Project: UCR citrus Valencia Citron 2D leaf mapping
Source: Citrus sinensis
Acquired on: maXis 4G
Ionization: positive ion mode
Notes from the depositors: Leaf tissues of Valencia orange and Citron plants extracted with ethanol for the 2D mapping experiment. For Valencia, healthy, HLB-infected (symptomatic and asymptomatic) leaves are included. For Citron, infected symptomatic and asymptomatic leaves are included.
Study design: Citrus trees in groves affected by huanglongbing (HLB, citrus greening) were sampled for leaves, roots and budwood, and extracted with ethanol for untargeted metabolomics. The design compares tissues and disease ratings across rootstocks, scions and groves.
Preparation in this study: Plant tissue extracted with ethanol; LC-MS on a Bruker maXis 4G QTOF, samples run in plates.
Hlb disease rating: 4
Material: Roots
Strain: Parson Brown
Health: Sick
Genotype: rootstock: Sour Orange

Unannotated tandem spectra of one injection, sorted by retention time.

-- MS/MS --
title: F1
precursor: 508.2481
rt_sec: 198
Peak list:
• productMz 508.2480; intensity 999
• productMz 159.0914; intensity 349
• productMz 130.0659; intensity 221
• productMz 235.1184; intensity 205
• productMz 451.7204; intensity 197
• productMz 229.0217; intensity 194
• productMz 192.0303; intensity 186
• productMz 289.0568; intensity 186
• productMz 417.7892; intensity 155
• productMz 340.0585; intensity 151

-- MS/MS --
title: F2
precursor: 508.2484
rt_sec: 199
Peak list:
• productMz 508.2505; intensity 999
• productMz 86.0971; intensity 216
• productMz 364.9465; intensity 116
• productMz 166.0579; intensity 113
• productMz 372.0462; intensity 100
• productMz 387.1840; intensity 100
• productMz 451.7338; intensity 100
• productMz 452.2223; intensity 100
• productMz 119.0861; intensity 97
• productMz 215.0249; intensity 97

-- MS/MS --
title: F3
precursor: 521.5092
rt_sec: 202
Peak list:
• productMz 507.4985; intensity 999
• productMz 498.4935; intensity 736
• productMz 239.1201; intensity 210
• productMz 207.0638; intensity 205
• productMz 267.0687; intensity 201
• productMz 267.0350; intensity 196
• productMz 507.9962; intensity 196
• productMz 422.7959; intensity 178
• productMz 519.0129; intensity 174
• productMz 257.0719; intensity 152

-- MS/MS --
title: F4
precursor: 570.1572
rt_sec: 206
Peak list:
• productMz 404.0942; intensity 999
• productMz 552.1453; intensity 633
• productMz 226.0523; intensity 229
• productMz 177.0305; intensity 223
• productMz 275.0490; intensity 206
• productMz 405.0971; intensity 201
• productMz 553.1502; intensity 145
• productMz 570.1552; intensity 125
• productMz 147.0438; intensity 114
• productMz 554.1435; intensity 94

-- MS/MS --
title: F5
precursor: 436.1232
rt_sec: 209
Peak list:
• productMz 274.0713; intensity 999
• productMz 436.1277; intensity 507
• productMz 275.0771; intensity 234
• productMz 231.0545; intensity 128
• productMz 259.0420; intensity 80
• productMz 297.0507; intensity 50
• productMz 359.8583; intensity 50
• productMz 329.8848; intensity 45
• productMz 269.0774; intensity 43
• productMz 105.0352; intensity 42

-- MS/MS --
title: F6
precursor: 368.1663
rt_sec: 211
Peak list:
• productMz 368.1678; intensity 999
• productMz 359.1605; intensity 161
• productMz 350.1599; intensity 151
• productMz 360.1696; intensity 71
• productMz 85.0289; intensity 69
• productMz 359.6629; intensity 68
• productMz 116.9862; intensity 59
• productMz 351.1633; intensity 52
• productMz 119.0833; intensity 47
• productMz 195.0972; intensity 47

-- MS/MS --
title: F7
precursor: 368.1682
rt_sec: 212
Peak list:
• productMz 368.1699; intensity 999
• productMz 359.1642; intensity 277
• productMz 207.0686; intensity 201
• productMz 98.9801; intensity 198
• productMz 366.1430; intensity 144
• productMz 318.6580; intensity 137
• productMz 170.0759; intensity 133
• productMz 109.1002; intensity 126
• productMz 188.1257; intensity 126
• productMz 168.0860; intensity 122

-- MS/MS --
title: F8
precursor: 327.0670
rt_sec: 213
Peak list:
• productMz 265.0824; intensity 999
• productMz 325.1710; intensity 951
• productMz 134.0582; intensity 778
• productMz 271.1020; intensity 739
• productMz 135.0603; intensity 692
• productMz 239.0709; intensity 456
• productMz 203.0702; intensity 425
• productMz 285.1198; intensity 393
• productMz 253.1268; intensity 330
• productMz 297.1101; intensity 275

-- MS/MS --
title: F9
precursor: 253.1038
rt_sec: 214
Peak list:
• productMz 253.1024; intensity 999
• productMz 123.0404; intensity 913
• productMz 179.0666; intensity 681
• productMz 137.0556; intensity 408
• productMz 206.0984; intensity 183
• productMz 234.9489; intensity 161
• productMz 240.9304; intensity 123
• productMz 250.9121; intensity 123
• productMz 206.2052; intensity 120
• productMz 231.0017; intensity 120

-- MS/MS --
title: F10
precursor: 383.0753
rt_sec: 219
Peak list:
• productMz 105.0350; intensity 999
• productMz 383.0736; intensity 337
• productMz 121.0241; intensity 67
• productMz 284.9515; intensity 67
• productMz 354.0911; intensity 65
• productMz 349.0548; intensity 63
• productMz 358.6581; intensity 63
• productMz 374.1835; intensity 61
• productMz 219.0608; intensity 59
• productMz 231.0668; intensity 59

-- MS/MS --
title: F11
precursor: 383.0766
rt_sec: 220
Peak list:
• productMz 105.0331; intensity 999
• productMz 313.1427; intensity 228
• productMz 358.1281; intensity 180
• productMz 366.1168; intensity 145
• productMz 213.0845; intensity 118
• productMz 349.1445; intensity 114
• productMz 352.9237; intensity 114
• productMz 293.0547; intensity 111
• productMz 352.0795; intensity 111
• productMz 378.4643; intensity 111

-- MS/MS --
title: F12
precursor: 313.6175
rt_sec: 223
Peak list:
• productMz 149.0572; intensity 999
• productMz 235.0973; intensity 363
• productMz 272.1009; intensity 352
• productMz 259.0966; intensity 295
• productMz 237.1611; intensity 267
• productMz 273.1074; intensity 233
• productMz 174.0915; intensity 221
• productMz 241.7782; intensity 216
• productMz 98.9768; intensity 204
• productMz 197.1308; intensity 204

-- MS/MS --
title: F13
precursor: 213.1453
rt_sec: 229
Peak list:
• productMz 213.1472; intensity 999
• productMz 143.9980; intensity 120
• productMz 84.9580; intensity 112
• productMz 155.0427; intensity 79
• productMz 162.0052; intensity 62
• productMz 174.9665; intensity 56
• productMz 125.9870; intensity 50
• productMz 132.9514; intensity 50
• productMz 182.8267; intensity 50
• productMz 133.9756; intensity 46

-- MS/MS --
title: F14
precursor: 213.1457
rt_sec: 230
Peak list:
• productMz 213.1461; intensity 999
• productMz 195.1388; intensity 114
• productMz 144.0002; intensity 111
• productMz 210.0598; intensity 86
• productMz 125.9860; intensity 80
• productMz 172.9697; intensity 71
• productMz 142.9860; intensity 63
• productMz 167.9999; intensity 61
• productMz 176.1427; intensity 61
• productMz 185.8870; intensity 54

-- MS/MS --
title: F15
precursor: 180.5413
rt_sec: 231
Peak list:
• productMz 169.0350; intensity 999
• productMz 178.0394; intensity 537
• productMz 168.0189; intensity 225
• productMz 141.9533; intensity 183
• productMz 160.0295; intensity 167
• productMz 151.0182; intensity 151
• productMz 161.0176; intensity 129
• productMz 159.9673; intensity 125
• productMz 177.9904; intensity 109
• productMz 157.0303; intensity 106

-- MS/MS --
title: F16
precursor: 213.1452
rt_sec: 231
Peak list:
• productMz 213.1434; intensity 999
• productMz 143.9953; intensity 310
• productMz 172.9733; intensity 183
• productMz 162.0067; intensity 179
• productMz 188.9978; intensity 145
• productMz 168.9832; intensity 119
• productMz 192.1077; intensity 119
• productMz 102.9714; intensity 116
• productMz 170.1867; intensity 104
• productMz 209.0214; intensity 97

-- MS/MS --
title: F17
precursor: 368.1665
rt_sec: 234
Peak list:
• productMz 368.1707; intensity 999
• productMz 85.0276; intensity 134
• productMz 145.0477; intensity 108
• productMz 339.0969; intensity 66
• productMz 127.0388; intensity 64
• productMz 276.1440; intensity 58
• productMz 161.0214; intensity 53
• productMz 188.1139; intensity 51
• productMz 219.1696; intensity 51
• productMz 86.0970; intensity 48

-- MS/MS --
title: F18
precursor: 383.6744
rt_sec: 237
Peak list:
• productMz 383.6800; intensity 999
• productMz 313.1438; intensity 166
• productMz 342.0844; intensity 137
• productMz 354.6821; intensity 117
• productMz 313.2002; intensity 95
• productMz 244.1024; intensity 92
• productMz 318.1252; intensity 92
• productMz 365.0312; intensity 88
• productMz 331.2115; intensity 81
• productMz 342.0238; intensity 79

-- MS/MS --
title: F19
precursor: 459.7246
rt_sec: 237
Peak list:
• productMz 459.7229; intensity 999
• productMz 243.0993; intensity 81
• productMz 261.1140; intensity 70
• productMz 215.1044; intensity 50
• productMz 353.6709; intensity 44
• productMz 296.1465; intensity 42
• productMz 142.0770; intensity 40
• productMz 266.1479; intensity 37
• productMz 371.7095; intensity 37
• productMz 383.8352; intensity 37

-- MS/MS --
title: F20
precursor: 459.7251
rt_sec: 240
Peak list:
• productMz 459.7240; intensity 999
• productMz 215.1074; intensity 176
• productMz 313.0604; intensity 126
• productMz 391.0719; intensity 99
• productMz 195.0926; intensity 82
• productMz 220.0409; intensity 82
• productMz 427.1437; intensity 82
• productMz 262.1215; intensity 77
• productMz 406.9164; intensity 77
• productMz 419.1005; intensity 75

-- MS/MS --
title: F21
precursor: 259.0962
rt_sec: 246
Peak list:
• productMz 259.0994; intensity 999
• productMz 229.0498; intensity 292
• productMz 234.9473; intensity 215
• productMz 231.0585; intensity 126
• productMz 252.9491; intensity 122
• productMz 173.0594; intensity 81
• productMz 194.9511; intensity 76
• productMz 244.0816; intensity 71
• productMz 121.0286; intensity 70
• productMz 203.0702; intensity 65

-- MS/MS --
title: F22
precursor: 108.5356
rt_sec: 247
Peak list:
• productMz 87.0045; intensity 999
• productMz 96.0109; intensity 819
• productMz 102.9009; intensity 111
• productMz 97.9514; intensity 102

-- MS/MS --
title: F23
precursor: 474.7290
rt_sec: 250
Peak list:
• productMz 474.7303; intensity 999
• productMz 460.7302; intensity 114
• productMz 466.2187; intensity 101
• productMz 465.7372; intensity 87
• productMz 413.2302; intensity 84
• productMz 473.1381; intensity 81
• productMz 354.6610; intensity 77
• productMz 413.8746; intensity 73
• productMz 346.0815; intensity 68
• productMz 417.6993; intensity 66

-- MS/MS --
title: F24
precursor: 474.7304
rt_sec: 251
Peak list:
• productMz 474.7275; intensity 999
• productMz 465.7301; intensity 152
• productMz 466.2218; intensity 97
• productMz 459.7191; intensity 66
• productMz 354.6554; intensity 61
• productMz 460.2307; intensity 49
• productMz 313.0380; intensity 46
• productMz 435.1450; intensity 46
• productMz 466.7235; intensity 45
• productMz 398.0191; intensity 42

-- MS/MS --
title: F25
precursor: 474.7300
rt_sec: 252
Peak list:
• productMz 474.7294; intensity 999
• productMz 472.2182; intensity 140
• productMz 465.7239; intensity 70
• productMz 450.7199; intensity 43
• productMz 460.7242; intensity 43
• productMz 460.2237; intensity 31
• productMz 417.2120; intensity 30
• productMz 402.1882; intensity 27
• productMz 451.7242; intensity 27
• productMz 466.2349; intensity 24

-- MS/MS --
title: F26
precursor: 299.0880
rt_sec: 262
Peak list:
• productMz 287.0820; intensity 999
• productMz 267.0629; intensity 864
• productMz 241.0698; intensity 619
• productMz 272.0632; intensity 355
• productMz 240.0665; intensity 319
• productMz 299.0904; intensity 270
• productMz 258.0786; intensity 257
• productMz 264.0573; intensity 251
• productMz 255.0522; intensity 239
• productMz 165.0003; intensity 208

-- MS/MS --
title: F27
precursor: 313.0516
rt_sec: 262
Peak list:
• productMz 149.0610; intensity 999
• productMz 105.0314; intensity 232
• productMz 295.2196; intensity 169
• productMz 246.9592; intensity 125
• productMz 248.9452; intensity 125
• productMz 273.0855; intensity 125
• productMz 271.0823; intensity 121
• productMz 218.1222; intensity 116
• productMz 241.0785; intensity 116
• productMz 294.8319; intensity 116

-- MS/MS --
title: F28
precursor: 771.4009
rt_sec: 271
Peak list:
• productMz 771.4052; intensity 999
• productMz 159.0925; intensity 264
• productMz 753.3892; intensity 263
• productMz 272.1765; intensity 169
• productMz 472.2168; intensity 155
• productMz 286.1461; intensity 153
• productMz 355.1688; intensity 130
• productMz 454.2233; intensity 117
• productMz 201.1242; intensity 112
• productMz 282.1765; intensity 95

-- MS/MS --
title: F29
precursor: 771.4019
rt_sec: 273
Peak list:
• productMz 159.0938; intensity 999
• productMz 286.1393; intensity 727
• productMz 201.1219; intensity 666
• productMz 300.1742; intensity 641
• productMz 489.3652; intensity 555
• productMz 753.4051; intensity 543
• productMz 454.2124; intensity 530
• productMz 373.1837; intensity 506
• productMz 472.2062; intensity 481
• productMz 312.0844; intensity 469

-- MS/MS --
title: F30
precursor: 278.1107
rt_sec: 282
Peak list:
• productMz 166.0498; intensity 999
• productMz 278.1068; intensity 448
• productMz 201.0564; intensity 174
• productMz 234.9565; intensity 166
• productMz 122.0299; intensity 159
• productMz 210.9221; intensity 122
• productMz 223.0745; intensity 122
• productMz 252.0050; intensity 115
• productMz 121.0295; intensity 111
• productMz 260.0909; intensity 111

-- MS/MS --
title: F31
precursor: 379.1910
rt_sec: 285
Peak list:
• productMz 159.0081; intensity 999
• productMz 379.1902; intensity 253
• productMz 95.0107; intensity 129
• productMz 160.0127; intensity 42
• productMz 161.0044; intensity 27

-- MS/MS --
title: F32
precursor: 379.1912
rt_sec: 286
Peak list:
• productMz 159.0085; intensity 999
• productMz 379.1889; intensity 291
• productMz 95.0105; intensity 110
• productMz 160.0121; intensity 72
• productMz 161.0037; intensity 45
• productMz 308.9106; intensity 40
• productMz 109.1027; intensity 29
• productMz 161.1359; intensity 26
• productMz 318.9642; intensity 23
• productMz 353.0472; intensity 23

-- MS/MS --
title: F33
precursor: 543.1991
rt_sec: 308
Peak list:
• productMz 283.0925; intensity 999
• productMz 284.0973; intensity 238
• productMz 498.4921; intensity 141
• productMz 507.4931; intensity 112
• productMz 498.9889; intensity 83
• productMz 519.0062; intensity 59
• productMz 395.4824; intensity 57
• productMz 507.9962; intensity 47
• productMz 510.5033; intensity 46
• productMz 510.0032; intensity 45

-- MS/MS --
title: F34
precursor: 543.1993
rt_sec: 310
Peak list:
• productMz 498.4937; intensity 999
• productMz 507.5007; intensity 742
• productMz 283.0984; intensity 590
• productMz 509.9982; intensity 465
• productMz 508.0043; intensity 243
• productMz 510.5078; intensity 215
• productMz 386.4660; intensity 170
• productMz 507.4592; intensity 170
• productMz 519.0167; intensity 166
• productMz 516.5095; intensity 163

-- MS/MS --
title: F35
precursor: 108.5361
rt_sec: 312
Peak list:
• productMz 87.0060; intensity 999
• productMz 96.0053; intensity 964
• productMz 96.1014; intensity 723
• productMz 99.0041; intensity 620

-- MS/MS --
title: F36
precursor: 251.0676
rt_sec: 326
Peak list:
• productMz 251.0680; intensity 999
• productMz 134.0618; intensity 33
• productMz 229.0820; intensity 14
• productMz 226.9364; intensity 13
• productMz 194.9052; intensity 12
• productMz 143.8960; intensity 11
• productMz 192.0571; intensity 10
• productMz 189.9664; intensity 8
• productMz 120.0821; intensity 7
• productMz 175.0284; intensity 7

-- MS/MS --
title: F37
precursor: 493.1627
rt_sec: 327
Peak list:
• productMz 265.0829; intensity 999
• productMz 378.1081; intensity 684
• productMz 273.0741; intensity 415
• productMz 266.0721; intensity 337
• productMz 229.0848; intensity 181
• productMz 371.1087; intensity 149
• productMz 476.1435; intensity 146
• productMz 379.1126; intensity 97
• productMz 230.0886; intensity 77
• productMz 275.0734; intensity 74

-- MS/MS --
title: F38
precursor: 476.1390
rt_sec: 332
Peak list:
• productMz 251.0677; intensity 999
• productMz 269.0779; intensity 290
• productMz 371.1048; intensity 196
• productMz 229.0854; intensity 176
• productMz 266.0690; intensity 144
• productMz 252.0710; intensity 83
• productMz 380.1095; intensity 66
• productMz 257.0643; intensity 54
• productMz 476.1402; intensity 43
• productMz 303.0544; intensity 36

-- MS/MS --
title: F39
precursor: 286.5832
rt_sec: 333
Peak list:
• productMz 275.0745; intensity 999
• productMz 266.0697; intensity 631
• productMz 229.0849; intensity 289
• productMz 257.0673; intensity 169
• productMz 175.0386; intensity 156
• productMz 248.0591; intensity 130
• productMz 273.0666; intensity 106
• productMz 213.0559; intensity 105
• productMz 183.0825; intensity 62
• productMz 155.0875; intensity 62

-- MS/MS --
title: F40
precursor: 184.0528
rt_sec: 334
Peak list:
• productMz 161.0374; intensity 999
• productMz 170.0412; intensity 859
• productMz 179.0475; intensity 418
• productMz 152.0323; intensity 350
• productMz 182.0509; intensity 328
• productMz 184.0541; intensity 167
• productMz 133.0423; intensity 150
• productMz 159.9708; intensity 150
• productMz 157.0673; intensity 118
• productMz 97.9703; intensity 111

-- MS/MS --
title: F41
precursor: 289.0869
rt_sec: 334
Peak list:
• productMz 275.0763; intensity 999
• productMz 266.0711; intensity 561
• productMz 229.0852; intensity 468
• productMz 257.0631; intensity 330
• productMz 251.0678; intensity 178
• productMz 175.0401; intensity 128
• productMz 230.0903; intensity 94
• productMz 269.0810; intensity 85
• productMz 276.0783; intensity 78
• productMz 248.0546; intensity 73

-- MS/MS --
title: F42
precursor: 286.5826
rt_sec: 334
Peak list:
• productMz 275.0738; intensity 999
• productMz 266.0708; intensity 638
• productMz 257.0647; intensity 402
• productMz 230.0838; intensity 232
• productMz 229.0830; intensity 225
• productMz 273.0687; intensity 142
• productMz 175.0418; intensity 133
• productMz 231.0776; intensity 99
• productMz 285.0471; intensity 96
• productMz 152.0301; intensity 94

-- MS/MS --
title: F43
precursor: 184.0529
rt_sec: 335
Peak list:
• productMz 170.0414; intensity 999
• productMz 161.0358; intensity 652
• productMz 179.0465; intensity 320
• productMz 161.1958; intensity 210
• productMz 152.0315; intensity 157
• productMz 97.9692; intensity 136
• productMz 159.9646; intensity 136
• productMz 173.0585; intensity 116
• productMz 141.9599; intensity 110
• productMz 127.0379; intensity 107

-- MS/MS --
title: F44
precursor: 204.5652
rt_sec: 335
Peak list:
• productMz 192.0390; intensity 999
• productMz 119.0867; intensity 837
• productMz 173.0512; intensity 797
• productMz 133.0975; intensity 716
• productMz 161.0353; intensity 648
• productMz 172.0302; intensity 607
• productMz 193.0673; intensity 554
• productMz 133.0446; intensity 513
• productMz 160.0230; intensity 446
• productMz 152.0282; intensity 432

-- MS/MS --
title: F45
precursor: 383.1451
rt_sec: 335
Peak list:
• productMz 383.1452; intensity 999
• productMz 266.0733; intensity 797
• productMz 371.1042; intensity 588
• productMz 380.1112; intensity 511
• productMz 275.0739; intensity 290
• productMz 303.0551; intensity 244
• productMz 229.0839; intensity 211
• productMz 257.0632; intensity 188
• productMz 285.0412; intensity 156
• productMz 381.1220; intensity 123

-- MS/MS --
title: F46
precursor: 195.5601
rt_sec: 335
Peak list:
• productMz 170.0416; intensity 999
• productMz 161.0370; intensity 965
• productMz 179.0475; intensity 433
• productMz 193.0595; intensity 363
• productMz 182.0527; intensity 150
• productMz 173.0482; intensity 135
• productMz 143.0264; intensity 110
• productMz 174.9736; intensity 84
• productMz 162.0394; intensity 81
• productMz 161.1821; intensity 63

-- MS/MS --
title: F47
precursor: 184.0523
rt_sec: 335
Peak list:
• productMz 170.0427; intensity 999
• productMz 161.0338; intensity 634
• productMz 179.0446; intensity 393
• productMz 173.0419; intensity 168
• productMz 182.0506; intensity 152
• productMz 152.0365; intensity 141
• productMz 159.9675; intensity 127
• productMz 141.9618; intensity 118
• productMz 133.9750; intensity 73
• productMz 174.9763; intensity 70

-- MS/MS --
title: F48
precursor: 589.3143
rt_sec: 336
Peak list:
• productMz 361.2368; intensity 999
• productMz 259.1658; intensity 461
• productMz 476.1417; intensity 390
• productMz 125.0568; intensity 330
• productMz 362.2383; intensity 298
• productMz 371.1024; intensity 225
• productMz 266.0712; intensity 202
• productMz 81.0298; intensity 194
• productMz 559.2947; intensity 191
• productMz 229.0878; intensity 146

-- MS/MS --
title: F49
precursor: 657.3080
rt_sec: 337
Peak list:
• productMz 657.3080; intensity 999
• productMz 413.1805; intensity 160
• productMz 414.1797; intensity 80
• productMz 453.2146; intensity 69
• productMz 227.0877; intensity 64
• productMz 245.1399; intensity 44
• productMz 512.2686; intensity 35
• productMz 246.1438; intensity 32
• productMz 599.2581; intensity 30
• productMz 539.9667; intensity 30

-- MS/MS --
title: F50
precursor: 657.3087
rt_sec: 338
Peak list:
• productMz 657.3104; intensity 999
• productMz 413.1760; intensity 154
• productMz 453.2072; intensity 105
• productMz 227.0884; intensity 69
• productMz 267.1198; intensity 51
• productMz 245.1387; intensity 42
• productMz 454.2074; intensity 31
• productMz 227.1266; intensity 24
• productMz 413.1390; intensity 22
• productMz 414.1721; intensity 22

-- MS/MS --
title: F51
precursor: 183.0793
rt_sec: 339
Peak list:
• productMz 183.0780; intensity 999
• productMz 105.0338; intensity 325
• productMz 170.0420; intensity 282
• productMz 161.0367; intensity 142
• productMz 179.0491; intensity 102
• productMz 143.0255; intensity 81
• productMz 168.0503; intensity 68
• productMz 152.0316; intensity 65
• productMz 162.0480; intensity 61
• productMz 159.9681; intensity 54

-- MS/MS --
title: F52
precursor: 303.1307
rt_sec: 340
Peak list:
• productMz 240.1084; intensity 999
• productMz 249.1124; intensity 410
• productMz 218.1136; intensity 318
• productMz 262.1070; intensity 318
• productMz 290.0820; intensity 239
• productMz 133.1039; intensity 235
• productMz 271.1063; intensity 230
• productMz 281.0752; intensity 226
• productMz 179.0430; intensity 203
• productMz 230.0800; intensity 193

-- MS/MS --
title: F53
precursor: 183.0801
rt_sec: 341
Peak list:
• productMz 170.0419; intensity 999
• productMz 183.0779; intensity 682
• productMz 105.0328; intensity 591
• productMz 179.0477; intensity 516
• productMz 161.0341; intensity 403
• productMz 159.9706; intensity 269
• productMz 141.9560; intensity 236
• productMz 161.9690; intensity 215
• productMz 152.0327; intensity 193
• productMz 170.0657; intensity 188

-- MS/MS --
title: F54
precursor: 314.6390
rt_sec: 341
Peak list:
• productMz 240.1106; intensity 999
• productMz 149.0619; intensity 723
• productMz 249.1163; intensity 500
• productMz 257.0805; intensity 235
• productMz 241.1004; intensity 180
• productMz 219.0856; intensity 145
• productMz 290.9334; intensity 139
• productMz 262.0959; intensity 136
• productMz 134.1025; intensity 123
• productMz 169.1006; intensity 123

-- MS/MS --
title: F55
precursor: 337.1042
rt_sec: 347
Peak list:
• productMz 294.9207; intensity 999
• productMz 120.0917; intensity 767
• productMz 296.0567; intensity 720
• productMz 297.9074; intensity 720
• productMz 306.9005; intensity 720
• productMz 263.0898; intensity 697
• productMz 276.0485; intensity 674
• productMz 244.0387; intensity 651
• productMz 290.8912; intensity 651
• productMz 312.9217; intensity 651

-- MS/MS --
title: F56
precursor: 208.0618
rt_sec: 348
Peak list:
• productMz 185.0461; intensity 999
• productMz 194.0505; intensity 454
• productMz 208.0611; intensity 295
• productMz 176.0415; intensity 235
• productMz 184.9673; intensity 171
• productMz 199.0577; intensity 162
• productMz 170.0239; intensity 138
• productMz 84.9587; intensity 124
• productMz 190.8730; intensity 117
• productMz 185.2238; intensity 105

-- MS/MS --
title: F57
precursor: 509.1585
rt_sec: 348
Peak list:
• productMz 281.0769; intensity 999
• productMz 299.0901; intensity 427
• productMz 251.0702; intensity 223
• productMz 282.0798; intensity 131
• productMz 401.1244; intensity 107
• productMz 269.0795; intensity 105
• productMz 303.0571; intensity 86
• productMz 322.1087; intensity 79
• productMz 272.0702; intensity 78
• productMz 259.0946; intensity 75

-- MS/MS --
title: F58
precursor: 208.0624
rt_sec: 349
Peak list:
• productMz 185.0474; intensity 999
• productMz 194.0528; intensity 932
• productMz 208.0614; intensity 681
• productMz 200.0494; intensity 241
• productMz 84.9579; intensity 196
• productMz 199.0754; intensity 183
• productMz 193.9923; intensity 164
• productMz 184.9687; intensity 154
• productMz 176.0440; intensity 145
• productMz 199.1027; intensity 132

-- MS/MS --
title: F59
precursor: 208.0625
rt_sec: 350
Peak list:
• productMz 185.0446; intensity 999
• productMz 194.0506; intensity 489
• productMz 208.0642; intensity 279
• productMz 170.0205; intensity 232
• productMz 143.9945; intensity 221
• productMz 146.0291; intensity 221
• productMz 176.0439; intensity 190
• productMz 200.8322; intensity 88
• productMz 184.9737; intensity 86
• productMz 153.0200; intensity 77

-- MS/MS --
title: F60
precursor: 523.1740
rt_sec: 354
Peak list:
• productMz 523.1755; intensity 999
• productMz 281.0789; intensity 612
• productMz 498.4864; intensity 139
• productMz 189.0564; intensity 84
• productMz 282.0784; intensity 79
• productMz 394.2055; intensity 59
• productMz 446.1772; intensity 58
• productMz 229.0794; intensity 56
• productMz 521.1490; intensity 56
• productMz 264.0902; intensity 53
